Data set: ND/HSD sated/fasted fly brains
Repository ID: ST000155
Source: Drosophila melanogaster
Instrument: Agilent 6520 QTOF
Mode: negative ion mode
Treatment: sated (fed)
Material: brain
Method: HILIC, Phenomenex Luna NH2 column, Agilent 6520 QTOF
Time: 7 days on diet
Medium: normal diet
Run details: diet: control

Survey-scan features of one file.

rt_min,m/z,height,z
11.22,208.932,1.4e3,-
11.22,240.881,1.1e3,-
11.22,426.851,1.0e3,-
11.22,468.779,8.8e2,-
11.22,686.808,8.5e2,-
11.25,143.020,1.8e3,-
11.25,510.934,1.3e3,-
11.25,329.987,1.1e3,-
11.25,388.851,1.1e3,-
11.25,592.929,8.4e2,-
11.25,522.943,7.2e2,-
11.25,658.901,7.0e2,-
11.27,322.967,2.3e3,-
11.27,262.929,2.0e3,-
11.27,614.982,2.0e3,-
11.27,470.938,1.9e3,-
11.27,468.857,1.8e3,-
11.27,598.950,1.3e3,-
11.27,470.857,1.0e3,-
11.27,296.844,8.7e2,-
11.27,436.880,8.1e2,-
11.27,696.984,8.0e2,-
11.29,127.000,1.9e3,-
11.29,320.887,1.6e3,-
11.29,703.185,1.3e3,-
11.29,404.886,1.2e3,-
11.29,528.738,1.1e3,-
11.29,428.930,1.1e3,-
11.29,648.867,1.1e3,-
11.29,680.949,1.0e3,-
11.29,708.824,9.6e2,-
11.29,493.989,8.7e2,-
11.29,551.947,8.3e2,-
11.30,598.862,9.0e2,-
11.32,632.945,2.5e3,-
11.32,462.846,1.4e3,-
11.32,346.927,9.2e2,-
11.32,325.017,9.1e2,-
11.32,532.896,8.4e2,-
11.34,380.926,2.0e3,-
11.34,486.888,1.8e3,-
11.34,422.770,1.5e3,-
11.34,99.005,1.4e3,-
11.34,1002.917,1.3e3,-
11.34,420.776,1.3e3,-
11.34,176.042,1.2e3,-
11.34,715.027,1.1e3,-
11.34,552.856,1.1e3,-
11.34,478.735,1.0e3,-
11.34,356.800,9.1e2,-
11.34,691.974,8.8e2,-
11.34,307.024,7.8e2,-
11.35,608.903,2.5e3,-
11.35,633.027,2.2e3,-
11.35,404.969,1.8e3,-
11.35,224.933,1.5e3,-
11.35,608.817,1.3e3,-
11.35,238.966,1.2e3,-
11.35,478.731,1.2e3,-
11.35,304.857,1.1e3,-
11.35,362.816,1.1e3,-
11.35,520.811,9.9e2,-
11.35,445.983,9.8e2,-
11.35,496.761,7.3e2,-
11.37,402.891,1.9e3,-
11.37,214.047,1.9e3,-
11.37,690.986,1.6e3,-
11.37,544.844,1.5e3,-
11.37,486.969,1.5e3,-
11.37,238.883,1.4e3,-
11.37,568.892,1.4e3,-
11.37,610.977,1.1e3,-
11.37,504.770,1.1e3,-
11.37,540.762,1.0e3,-
11.37,506.848,9.7e2,-
11.37,460.769,9.3e2,-
11.37,706.775,9.2e2,-
11.37,388.846,8.7e2,-
11.39,470.942,2.4e3,-
11.39,282.891,2.3e3,-
11.39,656.991,2.1e3,-
11.39,666.836,1.5e3,-
11.39,666.941,1.4e3,-
11.39,566.973,1.3e3,-
11.39,374.764,1.3e3,-
11.39,540.685,1.3e3,-
11.39,446.812,1.1e3,-
11.39,562.727,1.1e3,-
11.39,378.846,1.0e3,-
11.39,738.992,9.8e2,-
11.39,748.851,9.4e2,-
11.39,588.846,9.4e2,-
11.39,414.760,9.1e2,-
11.39,482.809,9.1e2,-
11.39,298.841,9.0e2,-
11.39,372.845,7.4e2,-
11.40,446.977,2.5e3,-
11.40,484.892,2.4e3,-
11.40,502.857,2.4e3,-
11.40,566.894,1.9e3,-
